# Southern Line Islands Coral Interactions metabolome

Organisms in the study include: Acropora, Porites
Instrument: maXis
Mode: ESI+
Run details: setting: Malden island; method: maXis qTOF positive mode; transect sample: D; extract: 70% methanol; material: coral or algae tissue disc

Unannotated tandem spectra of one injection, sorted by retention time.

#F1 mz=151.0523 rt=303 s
STRONG, above 25% of base peak | 116.9452, 90.9162, 133.0883, 117.0773
MEDIUM, 5-25% | 129.9746, 107.0886, 119.0736, 134.9617, 98.9709, 106.0721

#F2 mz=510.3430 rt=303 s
STRONG, above 25% of base peak | 510.3432, 284.2472, 104.9598, 151.1021, 403.1574, 147.1040, 427.0490, 151.0336, 401.2134, 321.1886, 323.1893
MEDIUM, 5-25% | 281.1750, 191.1472, 341.2912, 401.1815, 211.0958, 356.8842, 398.4155, 115.0915, 465.3302, 399.2741, 263.1176, 394.1402, 456.3152, 461.0122, 451.8737, 507.4041, 508.3461

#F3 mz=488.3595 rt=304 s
STRONG, above 25% of base peak | 488.3600
MEDIUM, 5-25% | 470.3451, 413.3153
WEAK, below 5% | 471.3537, 485.8478, 474.3299, 377.0375, 191.2022, 446.9284, 331.9903, 206.1220, 237.1214, 285.0129, 310.3165, 466.3011, 454.3029, 346.9818, 382.8533, 191.1527, 403.9811, 375.2926, 251.1241, 390.3754, 426.3829, 429.9084, 452.3315, 301.9411, 337.2990

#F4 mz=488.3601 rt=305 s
STRONG, above 25% of base peak | 488.3603
MEDIUM, 5-25% | 470.3487, 413.3200, 471.3474
WEAK, below 5% | 141.0928, 343.6566, 483.6785, 272.9553, 366.8345, 143.1048, 249.9426, 91.0795, 228.1808, 133.0837, 225.1840, 485.3390, 256.2281, 345.3634, 402.0152, 369.1407, 414.3768, 314.8173, 332.9048, 392.8727, 411.9048, 414.3197, 165.1042, 216.1427

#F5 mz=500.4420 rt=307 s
STRONG, above 25% of base peak | 182.0771, 309.9064, 441.3076, 191.1142, 323.9842, 474.7939, 483.2627, 497.5349, 406.1283, 293.3051, 482.3093, 99.0541, 273.1723, 259.0940, 193.1005, 365.8059, 376.9950, 436.0922, 498.3655, 275.0639, 331.1602, 357.1024, 350.9119, 404.8377, 486.3612, 380.1242, 454.1360, 117.1032

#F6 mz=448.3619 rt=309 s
STRONG, above 25% of base peak | 337.3014, 223.1723, 258.1465, 159.1419, 225.1959, 308.1604, 238.1862, 354.3656, 213.1902, 169.1259, 239.2037, 214.1953, 294.2740, 321.8846, 341.2881, 347.1560, 290.9985, 355.6857, 446.3479, 367.7767, 196.1439, 211.1783, 267.0876, 293.9839, 282.8998, 363.2749, 257.0603, 149.1122

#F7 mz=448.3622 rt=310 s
STRONG, above 25% of base peak | 337.2933, 319.2799, 199.1719, 209.1565, 227.1702, 211.1725, 338.2980, 412.3352, 158.0967, 201.1865, 318.2523, 187.1748, 213.1876, 217.1841, 355.3057, 295.2811
MEDIUM, 5-25% | 309.2898, 225.1929, 228.1693, 241.2243, 149.1167, 257.2237, 243.2023, 157.1241, 107.0961, 198.1390, 133.0998, 133.1273

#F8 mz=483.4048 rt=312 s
STRONG, above 25% of base peak | 412.3350, 337.2967, 413.3381, 319.2801, 338.2963, 293.2618
MEDIUM, 5-25% | 430.3491, 199.1720, 229.1884, 213.1886, 171.1379, 209.1582, 233.2174, 159.1358, 184.1186, 211.1725, 231.1987, 225.1915, 227.1693, 227.2106, 320.2879, 198.1337, 431.3518, 241.2259, 158.1008, 223.1787, 131.1011, 249.8199

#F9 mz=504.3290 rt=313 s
STRONG, above 25% of base peak | 504.3309
MEDIUM, 5-25% | 146.1183, 140.1604, 395.7105, 498.6099, 224.1815, 414.3484, 457.4122, 372.3025, 472.3163, 327.1878, 392.2614, 393.2318, 356.0011, 376.3846, 425.1877, 251.2124, 231.2034, 397.0460, 412.2685, 109.0758, 161.0782, 202.9962, 305.2079, 490.3243, 410.2301, 446.8737, 470.2940

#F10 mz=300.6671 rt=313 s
STRONG, above 25% of base peak | 135.0694, 246.0152, 262.1692, 140.1557, 164.1592, 140.9580, 241.1350, 197.1180, 204.1492, 95.0968, 111.0596, 211.1416, 154.9505, 173.0309, 198.1141, 210.1248, 188.1485, 223.1367, 264.9125, 283.2414, 86.9929, 202.0359, 236.9529, 244.1549, 255.9955, 145.0065, 186.1009

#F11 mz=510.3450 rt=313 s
STRONG, above 25% of base peak | 510.3501, 413.0165, 310.9059, 506.8752, 411.4283, 238.1462, 405.0420, 355.9561, 456.3141, 276.1776, 387.4510, 441.9685, 438.2896
MEDIUM, 5-25% | 129.0617, 205.1315, 190.1935, 341.9944, 349.9766, 276.9753, 412.3453, 361.0098, 335.1821, 417.1244, 507.3357, 223.1188, 215.1109, 255.2095, 455.3117

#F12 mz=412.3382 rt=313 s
STRONG, above 25% of base peak | 119.1025, 207.1348, 264.8866, 125.0369, 121.1263, 133.0791, 193.1807, 218.9552, 235.1455, 260.8913, 107.1037, 156.1073, 211.1772, 234.9350, 402.9695, 319.2722, 135.0958, 288.1635, 353.2985, 371.1929, 389.0630, 203.0472, 117.0881, 254.9075, 322.9460, 284.9121, 344.3174, 367.8607

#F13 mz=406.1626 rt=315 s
STRONG, above 25% of base peak | 207.1418, 349.1033, 351.0946
MEDIUM, 5-25% | 236.9130, 188.0966, 403.0495, 221.1638, 317.9648, 318.9025, 386.2648, 194.1225, 379.1972, 219.1408, 302.9449, 331.9286, 346.9447, 122.0788, 150.0714, 151.0801, 205.1221, 359.7552, 120.0596, 151.0336, 350.1553, 358.1601, 152.0726, 164.0904, 308.1394

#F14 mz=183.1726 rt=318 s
STRONG, above 25% of base peak | 126.9814, 134.9594, 120.9675, 98.0129, 125.0058, 147.0509, 117.9923, 144.9226, 154.9580, 116.9449, 152.9920, 114.9677
MEDIUM, 5-25% | 115.9794, 172.1497, 147.0123, 151.0410, 155.1067, 151.1168, 169.0508

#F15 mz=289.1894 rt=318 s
STRONG, above 25% of base peak | 237.1328, 201.1036, 145.1388, 219.1171, 214.9504, 157.0912, 287.0259, 183.0940, 223.1307, 234.9411, 258.1721, 142.1397, 265.2042, 186.1607, 201.1852, 186.1091, 222.9583, 247.1936, 119.0063, 202.1265, 203.0671, 230.0759, 167.1077, 182.1764, 220.1260, 97.0065, 129.0052, 185.1382

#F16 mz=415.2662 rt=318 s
STRONG, above 25% of base peak | 119.1006, 237.1324, 183.0900, 236.9467
MEDIUM, 5-25% | 135.0218, 241.1227, 367.0518, 245.2167, 323.9197, 140.0874, 185.1193, 198.0300, 357.8964, 107.0985, 201.1068, 261.9791, 120.0988, 134.0821, 166.0159, 189.1107, 219.1213, 236.1722, 135.0984, 315.1812, 144.0135, 177.0574, 191.0867, 231.0793

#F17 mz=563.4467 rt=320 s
STRONG, above 25% of base peak | 563.4451
MEDIUM, 5-25% | 418.4100, 250.2102
WEAK, below 5% | 381.9970, 150.1104, 160.0865, 403.0815, 233.1384, 264.2974, 435.9384, 446.3227, 310.1938, 377.2965, 513.9939, 416.9049, 437.8605, 440.3130, 508.7636, 398.0143, 485.3521, 120.0945, 320.2226, 560.5488, 368.9763, 401.8954, 561.3361, 223.0386, 347.1968

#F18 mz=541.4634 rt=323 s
STRONG, above 25% of base peak | 236.1804, 437.2443, 117.1045, 434.8834, 294.8685, 335.2259, 369.0375, 385.8541, 189.1107, 386.8479, 175.1477, 206.1020, 233.1992, 243.0521, 512.4112, 118.1004, 133.1044, 326.8999, 301.2187, 325.2214, 470.2724, 442.5419, 251.1935, 250.2102, 459.3214, 514.9871, 164.9328, 398.9361

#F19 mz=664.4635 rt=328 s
STRONG, above 25% of base peak | 437.2470, 438.2494, 570.2844
MEDIUM, 5-25% | 421.0361, 398.9799, 530.5144, 356.3505, 255.1403, 364.1594, 302.9657, 603.1578, 522.5718, 384.8812, 405.3424, 439.2485, 440.2712, 328.3338, 355.2129, 374.1983, 482.3093, 502.4306, 511.8571, 571.8541, 399.1707, 602.8987, 290.1977, 294.9676, 444.9739

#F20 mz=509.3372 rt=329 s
STRONG, above 25% of base peak | 507.3168, 318.9238, 359.9478, 348.1469, 360.2311, 163.0543, 236.1385, 270.1574, 377.3313, 308.2967, 475.3275, 165.1221, 323.1893, 275.1465, 345.0195, 380.4192, 446.7643, 226.9797, 291.0698, 389.0512, 430.8664, 231.1338, 319.1905, 450.2673, 506.8528, 296.1482, 324.2458, 347.2673

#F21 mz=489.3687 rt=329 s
STRONG, above 25% of base peak | 489.3618
MEDIUM, 5-25% | 487.2484, 207.1403, 163.0822, 215.2102, 245.0639, 196.9755, 385.7056, 241.0331, 460.9096, 403.3053, 299.1495, 430.9101, 229.1921, 231.2034, 309.3215, 426.9174, 366.8879, 378.3837, 112.1003, 322.3096, 287.2080, 446.9158, 235.2218, 343.1512, 435.5270, 250.2087, 254.0502

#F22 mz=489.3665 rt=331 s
STRONG, above 25% of base peak | 489.3673, 265.2107, 428.9070, 279.1926, 221.1105, 350.9193, 371.2701, 313.2265, 407.1197, 119.0975, 274.9253, 332.9030, 213.1362, 315.2201, 401.2253, 262.2176, 401.9553, 149.1486, 392.8876, 432.0075, 469.1077, 314.8915, 362.2664, 487.3582, 133.1158, 164.1006, 362.0354, 377.3970

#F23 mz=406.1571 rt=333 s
STRONG, above 25% of base peak | 207.1389, 351.0812, 205.1206, 237.1327
MEDIUM, 5-25% | 136.0878, 147.0944, 321.9203, 150.0762, 309.9099, 339.2906, 126.8507, 186.0126, 337.2734, 191.1140, 125.0325, 344.9529, 140.1321, 201.1062, 264.8575, 262.0532, 165.0965, 122.0723, 178.1290, 279.2524, 190.1119, 203.2032, 261.1807, 293.1654

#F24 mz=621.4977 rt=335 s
STRONG, above 25% of base peak | 621.4915
MEDIUM, 5-25% | 437.2484, 459.8633, 277.1741, 398.9083, 521.9122, 424.8307, 136.0692, 619.7342, 437.2984, 260.1427, 495.8226, 617.2839, 184.0484, 219.0465, 454.8743, 275.1993, 431.0689, 505.3975, 434.9166, 423.0725, 480.8940, 157.1386, 382.2771, 506.0241, 549.3423, 577.3123, 438.2431

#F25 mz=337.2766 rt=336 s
STRONG, above 25% of base peak | 337.2808, 325.1424, 223.1337, 220.9093, 161.1233, 123.0948, 276.9422, 203.1310, 294.9547, 138.9776, 252.9537, 243.1297, 135.0704, 160.0009, 216.1193, 277.9401, 220.2353, 250.9349, 200.1786, 222.1358, 271.9466, 160.0311, 300.2245, 231.0098, 235.1119, 253.1658, 127.0526, 145.1023

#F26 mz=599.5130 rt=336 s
STRONG, above 25% of base peak | 175.1566, 117.1024, 436.3457, 334.1516, 345.0379, 386.0653, 275.9956, 362.4142, 375.0844, 571.6875, 125.0792, 424.3960, 243.0490, 295.0257, 295.2343, 537.8427, 211.1590, 408.2007, 410.9278, 445.4316, 473.5716, 358.7140, 435.0494, 194.8720, 339.7271, 437.2482, 438.9482, 144.0923

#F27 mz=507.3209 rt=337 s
STRONG, above 25% of base peak | 507.3195, 475.8961, 233.1505
MEDIUM, 5-25% | 446.9158, 156.1048, 405.7633, 254.1010, 231.0309, 284.1063, 462.0812, 273.1164, 392.8845, 109.1132, 292.6919, 368.4450, 101.0770, 237.1766, 319.2225, 267.1624, 290.1808, 413.2633, 263.1531, 444.3233, 185.0353, 358.8309, 369.8907, 431.3251, 213.1362

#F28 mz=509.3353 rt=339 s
STRONG, above 25% of base peak | 509.3315, 507.3180
MEDIUM, 5-25% | 264.1841, 141.0313, 220.1024, 265.1394, 401.9912, 495.4149, 194.0753, 451.2477, 401.0340, 175.1266, 235.1577, 317.9577, 494.2991, 372.0989, 493.3879, 276.2007, 319.2225, 506.3901, 451.8779, 306.2068, 284.9457, 298.2276, 345.2524, 461.0079, 214.9592, 241.0825

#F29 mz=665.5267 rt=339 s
STRONG, above 25% of base peak | 437.2490, 665.5318, 439.2610, 507.5745, 330.1794, 437.2964, 398.3281, 578.3553, 647.3882, 560.3132, 293.2097, 537.3535, 121.0430, 408.7961, 235.1425, 378.9182, 359.1552, 438.2761
MEDIUM, 5-25% | 177.0495, 454.2208, 261.1711, 412.1230, 601.3602, 482.9871, 471.2268, 438.2426, 566.0807, 296.1002

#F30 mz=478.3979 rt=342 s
STRONG, above 25% of base peak | 316.3226, 290.9306, 317.3342, 478.3961, 425.9022, 147.1209, 217.9784, 419.6812, 123.0528, 109.0778, 141.0691, 324.7477, 371.3429, 259.2061, 281.2884, 316.3661, 263.1531, 303.1736, 349.1616, 298.3084, 384.7640, 340.3326, 449.1487, 224.1338, 280.2911, 121.0715, 262.2820, 264.7603
